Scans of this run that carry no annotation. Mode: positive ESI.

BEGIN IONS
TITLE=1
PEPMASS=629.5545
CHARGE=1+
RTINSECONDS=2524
271.2465 7
314.3669 46
315.3469 53
316.3486 13
341.2651 100
342.2845 8
343.2887 5
345.2778 5
517.3818 11
611.5408 7
END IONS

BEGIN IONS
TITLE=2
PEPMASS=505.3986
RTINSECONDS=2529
193.2049 4
377.4141 5
393.3059 5
407.3801 3
431.4452 5
447.4485 7
448.2904 14
449.3048 62
469.4150 13
487.4591 100
488.4543 5
497.3285 3
END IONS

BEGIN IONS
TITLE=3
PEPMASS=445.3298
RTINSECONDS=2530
97.1007 4
132.1381 100
139.1479 4
149.0232 27
149.0594 8
193.0856 17
217.1224 3
314.3413 39
333.2756 8
377.3192 4
389.2178 7
427.3550 10
END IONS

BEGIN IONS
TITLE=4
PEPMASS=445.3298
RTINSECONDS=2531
83.0900 8
85.0986 14
132.1214 67
139.1479 70
141.1228 45
149.0512 16
167.0507 8
189.1299 13
193.1336 12
277.2932 7
287.1391 36
289.2403 50
291.3199 5
305.1823 25
307.1682 100
333.2989 24
363.3796 5
377.4244 13
389.2611 34
399.4206 5
427.3827 97
429.2234 23
END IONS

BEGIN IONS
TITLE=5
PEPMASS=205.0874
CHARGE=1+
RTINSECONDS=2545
100.9244 18
109.1009 21
121.1011 37
135.0788 19
135.1166 21
144.1643 17
149.0956 23
149.1313 50
158.1991 16
163.8872 25
187.1105 23
205.0870 100
END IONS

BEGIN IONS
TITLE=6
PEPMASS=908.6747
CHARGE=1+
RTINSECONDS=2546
227.1553 75
255.1805 100
283.0640 14
648.5559 8
649.5422 35
891.5570 19
END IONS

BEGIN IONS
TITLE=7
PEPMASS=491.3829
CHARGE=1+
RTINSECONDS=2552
123.1214 8
165.1540 3
403.4824 3
417.4149 4
431.4692 10
433.5265 9
435.3893 9
455.5354 10
463.5340 4
473.5052 100
474.4160 6
END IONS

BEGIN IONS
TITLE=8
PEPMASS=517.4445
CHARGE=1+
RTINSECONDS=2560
363.3241 16
405.3252 100
445.4352 5
502.4485 11
END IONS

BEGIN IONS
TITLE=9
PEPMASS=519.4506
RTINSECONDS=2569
137.1381 3
251.2285 4
363.3927 4
364.3792 15
365.3610 15
405.2806 14
406.3389 65
407.3446 100
413.4423 3
447.4899 7
463.4170 4
483.4808 6
501.4878 77
502.5192 4
504.4448 22
END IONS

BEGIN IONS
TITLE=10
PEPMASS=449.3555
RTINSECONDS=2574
85.1049 16
86.1043 6
99.1258 11
123.0941 16
137.1543 6
141.1022 30
142.0903 23
151.1062 9
165.0988 7
289.1545 8
290.1768 16
291.1999 22
307.2479 15
308.1863 35
309.2581 48
375.3439 6
391.3328 21
393.3412 10
403.3568 6
413.4492 9
430.7911 6
431.4294 100
END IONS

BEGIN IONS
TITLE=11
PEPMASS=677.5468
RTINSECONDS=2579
124.9995 4
184.0730 100
185.0766 29
186.0772 13
END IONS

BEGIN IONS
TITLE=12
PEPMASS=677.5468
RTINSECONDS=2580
184.0299 100
185.0106 30
186.0265 13
555.3509 4
621.2877 7
659.5075 21
END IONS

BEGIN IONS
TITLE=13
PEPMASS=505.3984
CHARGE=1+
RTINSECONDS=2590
377.4067 8
379.2245 3
389.4672 4
403.3559 3
407.1904 4
417.4825 7
445.6796 4
447.4402 5
449.3282 12
459.4432 6
469.4582 10
487.4246 100
488.3171 7
END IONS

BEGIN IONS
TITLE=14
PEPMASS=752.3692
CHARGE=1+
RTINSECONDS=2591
157.1225 6
184.0709 100
392.4613 8
497.4500 17
498.5657 4
605.0334 5
611.6536 13
613.6771 6
615.3837 5
640.5345 5
675.8580 5
678.6459 5
689.6033 7
693.6435 12
694.7490 8
707.6616 8
708.5816 8
717.6177 10
723.3069 5
730.2770 4
734.4446 23
735.3560 13
END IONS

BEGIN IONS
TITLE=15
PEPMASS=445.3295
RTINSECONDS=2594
83.1112 13
132.1160 44
135.1813 5
139.1382 100
141.1341 54
149.1351 17
167.1501 4
175.1677 4
179.2154 4
189.1948 14
207.2300 5
273.2006 4
287.1443 34
289.0996 61
305.2142 12
307.2399 66
319.3965 4
323.3636 11
389.2838 82
427.4333 81
428.4218 8
429.2144 32
END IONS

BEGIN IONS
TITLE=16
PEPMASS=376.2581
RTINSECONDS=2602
97.1028 8
113.0707 8
123.1382 14
135.1574 16
137.1756 6
157.1909 9
166.2168 6
193.2104 7
219.2228 7
249.3054 10
250.2186 6
276.3156 11
291.3375 7
292.2162 7
293.2398 34
294.3578 16
302.3395 24
303.2804 6
316.2940 7
341.1978 19
358.3758 100
359.2862 52
END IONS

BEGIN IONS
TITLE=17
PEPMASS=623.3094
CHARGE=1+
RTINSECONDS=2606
95.0850 6
109.1008 5
322.0134 9
399.1355 14
455.1973 73
511.2597 100
567.3224 20
END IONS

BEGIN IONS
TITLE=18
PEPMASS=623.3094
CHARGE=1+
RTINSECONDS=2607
267.2569 15
322.0821 10
511.2715 11
567.3486 100
606.1830 40
END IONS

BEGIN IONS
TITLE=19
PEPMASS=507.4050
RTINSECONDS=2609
447.4067 3
451.3806 5
461.4457 5
471.4687 12
489.4712 100
490.4503 4
END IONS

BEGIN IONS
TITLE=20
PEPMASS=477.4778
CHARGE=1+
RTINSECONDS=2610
102.1370 6
109.1257 3
151.1774 5
165.1531 3
191.2109 4
225.0725 3
239.2340 4
404.3840 10
417.4800 5
421.3290 20
441.4633 7
459.4365 100
460.4148 29
END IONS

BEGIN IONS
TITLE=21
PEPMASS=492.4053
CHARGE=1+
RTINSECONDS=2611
433.4779 4
437.3170 11
447.4437 19
448.3987 100
457.4321 3
475.5090 38
END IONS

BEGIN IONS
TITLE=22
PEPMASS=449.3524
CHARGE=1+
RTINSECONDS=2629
85.1196 39
86.1029 19
99.0902 31
100.1163 17
123.1136 11
137.1194 7
141.1669 92
142.1462 81
143.1777 16
149.0562 8
151.1959 9
165.1387 10
289.1520 22
290.1961 54
291.1687 61
307.2036 21
308.2160 68
309.2060 79
391.4232 15
393.2664 9
413.3896 9
431.4536 100
END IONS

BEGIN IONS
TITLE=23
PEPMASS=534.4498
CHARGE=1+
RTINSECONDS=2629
157.1345 4
287.1932 4
320.3108 3
422.3609 3
432.4126 4
447.3416 15
459.5234 3
474.4457 4
476.4965 10
478.1600 15
479.3072 13
488.5269 3
499.4227 7
502.4507 7
516.4200 100
517.4681 34
518.3156 5
END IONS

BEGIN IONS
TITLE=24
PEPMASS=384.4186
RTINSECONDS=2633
212.2444 16
300.2907 3
323.3684 7
324.3595 3
366.4352 100
367.4173 11
END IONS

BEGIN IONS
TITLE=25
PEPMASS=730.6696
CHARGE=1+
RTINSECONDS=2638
124.9992 3
184.0730 100
185.0768 14
186.0773 7
284.3300 4
END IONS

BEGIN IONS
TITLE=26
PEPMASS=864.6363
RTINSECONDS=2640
227.1788 72
255.1846 100
283.2184 3
487.4025 3
515.4263 3
679.5927 8
846.6257 6
847.6371 29
END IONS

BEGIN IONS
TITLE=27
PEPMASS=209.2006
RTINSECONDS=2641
139.1662 8
149.0050 98
163.1082 5
167.1266 58
191.0264 100
END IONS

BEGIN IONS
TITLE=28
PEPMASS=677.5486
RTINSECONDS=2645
184.0731 100
185.0766 29
186.0774 13
END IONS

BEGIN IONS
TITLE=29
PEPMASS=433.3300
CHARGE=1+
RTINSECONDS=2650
85.0982 45
99.1138 20
127.0995 66
141.0948 72
148.9923 40
177.1168 4
195.0885 13
275.0882 100
288.2846 6
289.1305 87
293.1265 22
307.1786 26
377.3369 3
415.3456 22
END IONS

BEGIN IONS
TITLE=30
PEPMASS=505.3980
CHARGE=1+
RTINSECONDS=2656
137.1530 4
179.1601 4
223.2829 4
355.4113 3
358.0855 4
417.4351 3
431.5109 5
447.7814 7
449.4604 13
459.5330 10
461.6573 4
487.5315 100
488.3260 3
END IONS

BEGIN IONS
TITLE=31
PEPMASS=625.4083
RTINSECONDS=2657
201.1424 6
251.1216 10
339.2862 16
341.2465 9
411.3296 8
503.3982 8
513.3545 3
515.4028 31
517.4127 41
533.3696 46
568.4329 9
569.3809 33
607.4294 100
608.4075 4
END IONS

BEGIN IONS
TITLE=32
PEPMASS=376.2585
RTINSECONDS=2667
99.1333 10
111.1020 9
121.0712 6
123.1606 12
124.1569 7
135.1403 6
157.1427 8
165.1993 7
175.1970 6
208.2242 5
209.2470 12
249.2991 8
263.2483 5
293.2386 54
302.1623 25
303.3168 13
319.2984 8
320.1539 5
341.1476 19
357.6996 30
358.3694 100
359.2413 61
END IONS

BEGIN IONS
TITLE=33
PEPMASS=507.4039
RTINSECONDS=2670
123.1551 3
151.1293 3
183.1515 5
447.4697 7
448.4365 5
451.4009 7
461.4708 5
471.5293 15
475.5149 4
489.4173 100
490.4459 5
END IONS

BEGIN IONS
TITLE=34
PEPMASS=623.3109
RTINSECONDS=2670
95.0851 4
109.1008 3
227.2003 7
228.2039 4
267.2679 5
309.2790 4
322.0132 9
455.1974 29
511.2598 100
567.3223 50
END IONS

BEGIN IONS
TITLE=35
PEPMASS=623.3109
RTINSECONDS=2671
267.2110 11
321.9772 8
511.3104 11
567.3452 100
606.1544 26
END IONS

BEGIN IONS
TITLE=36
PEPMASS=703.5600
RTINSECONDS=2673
184.0771 100
185.0341 29
186.0152 11
685.5820 17
END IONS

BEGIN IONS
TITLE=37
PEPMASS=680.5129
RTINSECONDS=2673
124.9995 4
184.0731 100
185.0765 28
186.0773 13
END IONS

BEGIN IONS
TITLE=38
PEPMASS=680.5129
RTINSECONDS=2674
184.0275 100
185.1007 34
186.0459 15
227.2835 5
340.2101 3
341.2793 4
624.4841 3
662.7834 9
663.5594 26
END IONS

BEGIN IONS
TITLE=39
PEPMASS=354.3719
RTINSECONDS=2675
255.7854 4
284.3282 100
285.3070 4
312.3209 9
336.2633 28
338.3158 3
END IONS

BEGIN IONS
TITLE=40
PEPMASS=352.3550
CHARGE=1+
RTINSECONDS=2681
95.0886 7
127.1539 5
151.0988 9
191.1644 14
195.1785 6
227.2633 7
255.2545 5
261.2319 6
267.2686 19
283.2848 6
285.2494 100
294.9983 8
297.1715 12
321.3694 5
335.4080 66
336.3500 10
END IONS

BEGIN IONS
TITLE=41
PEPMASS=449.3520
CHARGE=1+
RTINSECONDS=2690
85.0940 37
86.1033 16
99.1139 30
100.1258 16
123.1615 7
141.1045 100
142.1475 75
143.1716 19
149.0489 5
150.0919 4
151.1517 5
289.1415 34
290.1504 79
291.1570 87
307.2295 10
308.1854 27
309.1850 33
391.4198 10
407.4393 3
413.4821 4
431.4343 47
END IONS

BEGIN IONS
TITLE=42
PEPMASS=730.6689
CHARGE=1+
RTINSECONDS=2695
124.9991 4
184.0730 100
185.0765 17
186.0771 5
END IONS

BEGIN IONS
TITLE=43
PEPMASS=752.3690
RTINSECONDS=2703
184.0265 100
284.3126 19
361.2553 9
364.3848 9
390.3680 16
392.3243 15
498.4379 7
567.5961 14
585.3414 9
611.5169 15
647.1429 6
665.6852 25
676.5040 7
691.7648 9
692.6953 8
693.6696 14
694.6708 16
717.5042 9
732.3596 7
733.8527 16
734.6368 37
735.5945 15
END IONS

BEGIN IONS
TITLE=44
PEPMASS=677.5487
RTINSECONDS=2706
124.9995 3
184.0730 100
185.0764 27
186.0772 13
END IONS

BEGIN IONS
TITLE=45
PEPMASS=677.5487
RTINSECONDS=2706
184.0586 100
185.0511 23
186.0675 13
621.4214 5
659.6340 15
END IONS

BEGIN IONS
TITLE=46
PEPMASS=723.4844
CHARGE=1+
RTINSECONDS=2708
146.9814 11
184.0729 12
540.4735 100
664.4651 38
END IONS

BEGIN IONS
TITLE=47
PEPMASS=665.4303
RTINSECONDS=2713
146.9816 14
184.0730 8
227.2000 23
326.3409 33
333.1474 5
340.3563 100
389.2267 6
495.2664 9
497.2397 24
512.2503 4
535.2948 29
540.4744 28
541.4764 83
551.3251 9
552.3420 5
553.3018 26
591.3573 49
601.6014 4
609.3104 4
609.3737 8
616.9833 5
647.4210 86
END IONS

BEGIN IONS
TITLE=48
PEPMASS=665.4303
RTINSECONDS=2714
326.3643 13
340.3250 50
541.5366 8
553.3152 4
591.4160 11
609.3508 42
647.4755 100
END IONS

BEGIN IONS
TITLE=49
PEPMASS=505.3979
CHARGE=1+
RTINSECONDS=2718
123.1296 5
195.0950 4
221.0503 3
305.2656 3
320.1884 4
377.4098 3
445.2526 4
449.1957 7
459.6595 6
461.3755 3
469.5051 11
487.4454 100
489.1642 5
497.2001 3
END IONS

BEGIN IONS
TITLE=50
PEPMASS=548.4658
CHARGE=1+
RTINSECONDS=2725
210.2031 5
211.1977 5
437.4266 4
488.5928 3
490.5116 4
493.3013 100
502.5401 5
503.5159 4
512.5698 4
513.4498 5
530.5206 50
531.5461 17
END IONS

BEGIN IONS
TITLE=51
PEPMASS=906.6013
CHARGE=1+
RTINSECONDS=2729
283.0640 21
284.2878 7
286.9410 6
625.5086 9
627.6130 5
647.4833 100
651.8027 4
746.5421 5
815.3914 3
818.0835 3
819.7296 3
847.5927 4
848.6613 6
871.6539 6
880.1962 5
889.7325 5
END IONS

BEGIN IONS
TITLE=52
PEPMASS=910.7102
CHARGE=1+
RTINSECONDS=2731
227.2011 4
265.0099 4
283.0183 100
283.2634 4
284.0218 15
341.3025 4
628.5438 8
629.5483 6
650.5173 10
651.5424 4
814.0836 3
END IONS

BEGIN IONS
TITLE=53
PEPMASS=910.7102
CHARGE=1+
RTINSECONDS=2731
282.9718 34
284.0418 8
341.2909 5
626.4385 3
627.5831 4
628.5724 8
629.5693 12
649.7081 18
650.5989 100
651.5642 70
669.7889 4
875.5937 4
892.7754 5
END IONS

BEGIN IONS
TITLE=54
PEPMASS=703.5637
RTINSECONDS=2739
184.0627 100
185.0530 24
186.0582 8
685.6472 14
END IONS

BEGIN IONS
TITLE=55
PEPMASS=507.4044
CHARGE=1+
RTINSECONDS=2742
448.4398 3
449.4970 4
451.1785 10
461.5326 7
489.5285 100
490.5998 4
END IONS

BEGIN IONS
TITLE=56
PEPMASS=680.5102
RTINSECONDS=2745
184.0731 100
185.0766 28
186.0773 13
680.5075 4
END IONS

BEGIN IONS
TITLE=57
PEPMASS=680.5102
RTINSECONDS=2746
184.0377 100
185.0420 34
186.0534 14
340.3246 8
341.3662 8
624.4275 3
662.8196 4
663.5022 28
END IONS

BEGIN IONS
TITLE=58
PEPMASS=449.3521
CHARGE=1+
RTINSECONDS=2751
85.1171 36
86.1114 15
99.0939 26
100.1083 13
109.0849 5
123.1320 7
141.1421 80
142.1472 69
143.1173 18
149.0209 7
150.0011 5
151.0913 8
165.1616 3
289.1653 43
290.1794 94
291.1533 100
307.2329 7
308.1992 21
309.1939 30
391.4597 16
413.4211 4
431.4851 47
END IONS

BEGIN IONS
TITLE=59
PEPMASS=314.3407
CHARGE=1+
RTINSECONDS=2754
296.3282 44
297.3512 2
314.3440 100
END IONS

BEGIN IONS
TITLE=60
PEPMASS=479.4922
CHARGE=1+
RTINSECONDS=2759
140.1452 100
270.3024 3
405.4903 14
419.5096 3
422.7428 3
423.3657 17
424.2486 3
433.4203 16
434.3478 8
443.5392 5
461.4736 66
462.3947 49
END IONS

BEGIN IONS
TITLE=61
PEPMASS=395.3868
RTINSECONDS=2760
95.0851 34
97.1008 39
107.0852 13
109.1009 75
111.0800 10
111.1166 35
121.1008 17
123.1166 47
125.0958 30
125.1321 17
127.1113 8
135.1164 14
137.1324 28
139.1115 8
149.1321 47
151.1479 31
163.1475 12
167.1426 12
191.1792 22
359.3664 11
377.3768 23
395.3843 100
END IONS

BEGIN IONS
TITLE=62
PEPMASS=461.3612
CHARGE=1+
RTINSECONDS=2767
85.0970 32
99.1114 28
121.0555 19
123.0422 4
141.1041 43
149.0823 15
155.1073 26
167.0488 17
179.1690 4
191.0089 29
209.0664 25
219.1636 4
289.0533 40
303.1642 16
307.1497 100
321.1924 92
405.3780 16
425.4792 5
427.4859 5
442.3495 5
443.4178 64
444.4034 13
END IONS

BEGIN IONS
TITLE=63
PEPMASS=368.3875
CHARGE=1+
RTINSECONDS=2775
97.1183 9
207.1164 5
209.2560 5
214.2083 5
252.2693 4
285.1962 5
292.3639 5
297.1609 5
298.3707 7
300.3739 13
309.3436 9
310.3857 17
312.3524 34
324.3876 71
325.3290 5
326.3073 12
332.3976 19
333.3258 39
340.4017 32
350.3137 100
351.4002 77
353.3077 13
END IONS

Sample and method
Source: Homo sapiens
Instrument: LTQ Orbitrap Velos
This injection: material: primary human microvascular endothelial cells; time: 0 h; method: lipidomics, positive mode, HSS T3 column, LTQ Orbitrap Velos; treatment: mock infection; extract: MPLEx chloroform phase (lipids)
Dataset: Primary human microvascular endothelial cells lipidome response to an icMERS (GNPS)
